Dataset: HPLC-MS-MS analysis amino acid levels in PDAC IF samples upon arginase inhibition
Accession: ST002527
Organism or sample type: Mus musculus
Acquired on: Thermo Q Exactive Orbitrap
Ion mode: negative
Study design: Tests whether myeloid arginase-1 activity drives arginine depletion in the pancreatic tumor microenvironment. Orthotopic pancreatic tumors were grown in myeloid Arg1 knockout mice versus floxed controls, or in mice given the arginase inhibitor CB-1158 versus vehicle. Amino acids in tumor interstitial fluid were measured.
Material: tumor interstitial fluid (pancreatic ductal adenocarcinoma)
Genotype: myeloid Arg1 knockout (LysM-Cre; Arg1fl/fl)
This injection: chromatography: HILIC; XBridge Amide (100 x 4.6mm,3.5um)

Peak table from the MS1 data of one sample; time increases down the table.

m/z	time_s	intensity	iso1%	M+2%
187.0070	256	6.4e4	-	-
374.9925	256	5.5e4	-	-
127.0150	256	5.3e4	-	-
219.0072	256	5.0e4	-	-
255.2221	256	4.6e4	-	-
124.9915	256	4.4e4	-	-
89.0020	256	4.1e4	-	-
186.1137	256	3.8e4	-	-
217.0126	256	3.7e4	-	-
184.0104	256	3.5e4	-	-
88.9941	256	3.0e4	-	-
199.0977	256	2.9e4	-	-
203.0021	256	2.7e4	-	-
174.9874	256	2.7e4	-	-
148.0617	256	2.6e4	-	-
283.0287	256	2.6e4	-	-
188.9865	257	8.5e5	8	5
146.9085	257	3.7e5	-	-
148.9067	257	1.9e5	-	-
203.9972	257	1.5e5	-	-
84.9515	257	1.4e5	-	-
404.0161	257	7.4e4	-	-
92.0477	257	6.9e4	-	-
180.0879	257	4.9e4	-	-
168.9143	257	3.1e4	-	-
286.9120	257	2.8e4	-	-
412.9577	257	2.8e4	-	-
213.9981	257	2.6e4	-	-
299.0064	259	1.4e5	-	-
141.0113	259	8.8e4	-	-
126.9002	259	6.7e4	-	-
400.0035	259	4.7e4	-	-
117.0557	259	4.5e4	-	-
252.0101	259	4.4e4	-	-
213.0059	259	4.4e4	-	-
113.0551	259	4.1e4	-	-
141.0244	259	3.9e4	-	-
173.9949	259	3.6e4	-	-
326.1109	259	3.3e4	-	-
126.9114	259	3.2e4	-	-
237.9945	260	6.4e4	-	-
202.9877	260	6.2e4	-	-
204.9813	260	4.1e4	-	-
293.0045	260	3.4e4	-	-
140.0354	260	2.7e4	-	-
178.8806	262	2.6e5	-	-
149.0010	262	2.1e5	-	-
231.9922	262	1.0e5	-	-
179.0117	262	7.0e4	-	-
236.9712	262	5.0e4	-	-
129.0605	262	4.5e4	-	-
183.0494	262	4.5e4	-	-
68.9958	262	4.4e4	-	-
336.9714	262	3.6e4	-	-
119.0393	262	2.5e4	-	-
306.9239	263	2.6e5	-	-
238.9940	263	1.1e5	-	-
235.9739	263	9.2e4	-	-
180.8790	263	9.1e4	-	-
410.2013	263	3.0e4	-	-
247.8098	264	1.3e5	-	-
249.8079	264	6.9e4	-	-
169.0176	264	4.3e4	-	-
159.8694	264	4.1e4	-	-
75.0220	264	2.8e4	-	-
155.8742	266	2.9e5	-	-
127.0014	266	1.5e5	-	-
223.0200	266	1.5e5	-	-
157.8721	266	1.5e5	-	-
142.9752	266	9.5e4	-	-
235.9536	266	7.2e4	-	-
171.0276	266	4.6e4	-	-
211.8827	266	3.7e4	-	-
126.8664	266	3.2e4	-	-
114.0561	267	7.7e5	-	-
158.9891	267	6.5e5	5	-
182.0461	267	5.1e5	-	-
242.0072	267	3.4e5	10	-
130.9442	267	1.6e5	-	-
156.9977	267	9.2e4	-	-
89.0276	267	7.4e4	-	-
100.9336	267	5.1e4	-	-
138.0562	267	5.0e4	-	-
89.0474	267	4.6e4	-	-
148.0439	267	4.3e4	-	-
115.9208	267	3.8e4	-	-
126.9438	267	3.3e4	-	-
109.0294	267	3.2e4	-	-
200.0234	267	3.0e4	-	-
221.1547	267	2.9e4	-	-
167.9319	269	6.6e4	-	-
119.0253	269	3.5e4	-	-
258.0021	269	3.0e4	-	-
417.2850	270	3.9e4	-	-
160.8420	270	3.8e4	-	-
143.0544	270	2.8e4	-	-
249.0075	270	2.8e4	-	-
154.0511	270	2.4e4	-	-
211.0587	272	1.4e5	-	-
126.9012	272	6.9e4	-	-
